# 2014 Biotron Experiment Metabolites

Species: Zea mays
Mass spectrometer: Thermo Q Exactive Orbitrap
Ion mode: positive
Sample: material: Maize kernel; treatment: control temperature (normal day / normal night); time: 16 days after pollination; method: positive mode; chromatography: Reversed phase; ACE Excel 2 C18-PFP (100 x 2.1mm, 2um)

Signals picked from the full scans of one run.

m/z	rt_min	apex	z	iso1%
117.9349	0.60	5.0e4	-	-
163.9401	0.61	3.8e5	-	-
114.9716	0.61	2.8e5	-	-
138.9862	0.61	2.1e5	-	-
117.9667	0.61	1.4e5	-	-
146.9376	0.61	1.3e5	-	-
98.9561	0.61	8.4e4	-	-
90.9482	0.61	7.5e4	-	-
100.9323	0.61	6.6e4	-	-
73.5871	0.63	2.4e5	-	-
157.0500	0.63	1.1e5	-	-
174.9852	0.63	8.8e4	-	-
184.9699	0.64	5.3e5	-	-
240.9306	0.64	3.9e5	-	-
207.9860	0.64	2.9e5	-	-
202.9801	0.64	2.7e5	-	-
214.9322	0.64	2.6e5	-	-
103.0397	0.64	2.3e5	-	-
160.1813	0.64	2.2e5	-	-
156.9747	0.64	1.8e5	-	-
89.0354	0.64	1.8e5	-	-
235.9514	0.64	1.8e5	-	-
145.0004	0.64	1.7e5	-	-
145.6079	0.64	1.5e5	-	-
179.9904	0.64	1.4e5	-	-
225.9967	0.64	1.4e5	-	-
196.9696	0.64	1.2e5	-	-
194.9738	0.65	4.2e5	-	-
270.9576	0.65	3.8e5	-	-
91.5432	0.65	3.5e5	-	-
173.0411	0.65	3.3e5	-	-
249.9261	0.65	2.9e5	-	-
154.9803	0.65	2.0e5	-	-
184.9603	0.65	1.9e5	-	-
172.0093	0.65	1.9e5	-	-
104.0200	0.65	1.8e5	-	-
174.9748	0.65	1.6e5	-	-
192.0352	0.65	1.6e5	-	-
185.0411	0.65	1.5e5	-	-
73.5326	0.65	1.5e5	-	-
258.9410	0.65	1.3e5	-	-
268.9604	0.65	1.3e5	-	-
83.5366	0.66	6.8e5	-	-
216.0009	0.66	6.6e5	-	-
134.0123	0.66	6.6e5	-	-
160.0460	0.66	4.8e5	-	-
83.0383	0.66	4.6e5	-	-
70.9804	0.66	4.6e5	-	-
148.9433	0.66	4.1e5	-	-
193.9857	0.66	4.0e5	-	-
101.0256	0.66	3.9e5	-	-
197.0410	0.66	3.8e5	-	-
306.9655	0.66	3.7e5	-	-
170.0401	0.66	3.6e5	-	-
240.9172	0.66	3.5e5	-	-
149.0231	0.66	3.3e5	-	-
290.9532	0.66	3.0e5	-	-
245.9946	0.66	2.8e5	-	-
124.0246	0.66	2.8e5	-	-
109.0058	0.66	2.6e5	-	-
354.9111	0.66	2.5e5	-	-
117.9462	0.66	2.5e5	-	-
285.9398	0.66	2.5e5	-	-
237.9477	0.66	2.3e5	-	-
161.0299	0.66	2.3e5	-	-
246.9787	0.66	2.2e5	-	-
309.9736	0.66	2.1e5	-	-
84.0120	0.66	1.8e5	-	-
165.0358	0.66	1.7e5	-	-
384.9242	0.66	1.7e5	-	-
157.0094	0.66	9.8e4	-	-
240.9530	0.66	9.3e4	-	-
318.9079	0.66	8.4e4	-	-
130.0562	0.66	8.1e4	-	-
158.0302	0.66	7.9e4	-	-
400.9396	0.67	6.4e5	-	-
258.9282	0.67	5.7e5	-	-
281.9449	0.67	5.6e5	-	-
126.9376	0.67	5.6e5	-	-
170.0303	0.67	5.5e5	-	-
232.9224	0.67	5.4e5	-	-
169.9607	0.67	5.3e5	-	-
402.9368	0.67	5.3e5	1	40
94.0458	0.67	5.1e5	-	-
165.0249	0.67	4.9e5	-	-
268.9474	0.67	4.8e5	-	-
153.9489	0.67	4.7e5	-	-
194.9828	0.67	4.6e5	-	-
401.9404	0.67	4.6e5	-	-
102.0228	0.67	4.4e5	-	-
140.9618	0.67	4.3e5	-	-
263.9335	0.67	4.2e5	-	-
160.9930	0.67	4.1e5	-	-
71.0299	0.67	4.1e5	-	-
283.9408	0.67	3.9e5	-	-
190.9794	0.67	3.7e5	-	-
283.0260	0.67	3.5e5	-	-
257.9770	0.67	3.4e5	-	-
260.9255	0.67	3.3e5	-	-
128.9342	0.67	3.2e5	-	-
